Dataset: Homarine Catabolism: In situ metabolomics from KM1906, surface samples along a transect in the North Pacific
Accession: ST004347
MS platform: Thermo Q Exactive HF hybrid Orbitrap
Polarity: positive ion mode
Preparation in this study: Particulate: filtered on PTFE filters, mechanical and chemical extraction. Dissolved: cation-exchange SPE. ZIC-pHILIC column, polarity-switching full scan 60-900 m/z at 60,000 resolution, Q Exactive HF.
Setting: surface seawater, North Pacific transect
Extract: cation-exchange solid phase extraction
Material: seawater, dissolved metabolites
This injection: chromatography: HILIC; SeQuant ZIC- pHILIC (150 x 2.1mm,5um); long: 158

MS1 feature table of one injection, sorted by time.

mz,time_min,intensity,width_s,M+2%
141.091,4.25,1.7e4,15,-
234.918,4.25,1.6e4,41,-
230.085,4.25,1.5e4,23,-
255.075,4.26,2.2e4,72,-
197.097,4.26,1.8e4,19,-
166.975,4.26,1.5e4,19,-
218.073,4.29,4.2e4,33,-
150.085,4.29,3.1e4,37,-
401.888,4.29,2.2e4,126,-
275.278,4.29,2.0e4,25,-
521.359,4.29,1.9e4,16,-
212.165,4.29,1.6e4,15,-
230.065,4.29,1.6e4,14,-
88.096,4.31,1.9e4,19,-
304.248,4.31,1.7e4,14,-
416.374,4.31,1.5e4,21,-
196.091,4.32,3.5e4,14,-
143.054,4.34,7.5e4,25,-
123.056,4.34,1.7e4,7,-
394.353,4.34,1.5e4,9,-
143.107,4.35,2.2e4,16,-
139.112,4.35,1.8e4,35,-
460.270,4.35,1.6e4,17,-
170.045,4.37,1.9e4,22,-
105.034,4.39,1.8e4,87,-
288.254,4.40,1.5e4,29,-
526.433,4.40,1.5e4,7,-
168.946,4.43,2.2e4,44,-
297.042,4.43,1.8e4,6,-
371.327,4.43,1.6e4,20,-
109.065,4.43,1.5e4,14,-
405.135,4.45,5.5e4,41,-
384.157,4.45,3.2e4,37,-
117.066,4.46,1.6e4,17,-
96.056,4.48,6.1e4,8,-
69.045,4.48,4.5e4,19,-
105.070,4.48,1.6e4,31,-
337.330,4.48,1.5e4,7,-
120.056,4.49,4.2e4,10,-
84.081,4.49,2.5e4,20,-
438.380,4.49,2.1e4,48,-
126.078,4.49,1.6e4,12,-
159.023,4.49,1.6e4,4,-
97.048,4.51,8.0e4,5,-
99.056,4.51,7.9e4,48,-
186.953,4.51,2.7e4,21,-
123.056,4.51,2.4e4,9,-
120.081,4.51,1.8e4,32,-
115.087,4.51,1.6e4,33,-
170.118,4.51,1.6e4,5,-
173.129,4.51,1.5e4,10,-
106.066,4.53,2.4e4,22,-
230.065,4.53,1.7e4,9,-
125.096,4.53,1.7e4,17,-
144.081,4.53,1.7e4,40,-
452.395,4.53,1.5e4,19,-
139.076,4.54,1.7e4,7,-
148.087,4.54,1.5e4,7,-
95.050,4.56,4.8e4,66,-
246.134,4.56,2.7e4,20,-
129.077,4.57,1.8e4,9,-
128.144,4.59,2.0e4,117,-
199.054,4.59,2.0e4,138,-
460.270,4.59,1.8e4,18,-
108.045,4.59,1.7e4,20,-
273.089,4.60,8.4e4,33,-
130.109,4.60,2.1e4,15,-
251.985,4.60,1.7e4,64,-
112.112,4.60,1.5e4,20,-
258.170,4.62,1.9e4,32,-
150.128,4.62,1.7e4,11,-
218.937,4.63,2.0e4,56,-
218.212,4.63,1.7e4,75,-
304.176,4.63,1.7e4,16,-
258.280,4.63,1.5e4,18,-
256.059,4.65,1.9e4,59,-
226.211,4.66,1.5e4,15,-
234.134,4.66,1.5e4,26,-
332.186,4.68,3.2e4,97,-
97.051,4.68,2.3e4,38,-
104.107,4.68,1.6e4,36,-
330.264,4.68,1.6e4,24,-
184.133,4.68,1.5e4,9,-
140.071,4.70,2.8e4,33,-
225.033,4.71,2.9e4,28,-
187.999,4.71,2.4e4,18,-
302.306,4.71,1.7e4,26,-
202.144,4.71,1.6e4,20,-
337.330,4.71,1.5e4,13,-
275.176,4.71,1.5e4,10,-
101.080,4.71,1.5e4,30,-
124.076,4.73,2.0e4,7,-
136.112,4.73,1.8e4,52,-
219.048,4.74,2.5e4,24,-
425.267,4.74,2.1e4,30,-
216.160,4.74,1.5e4,17,-
165.139,4.76,2.2e4,135,-
681.484,4.76,2.1e4,8,-
208.118,4.76,2.0e4,12,-
186.149,4.76,1.9e4,35,-
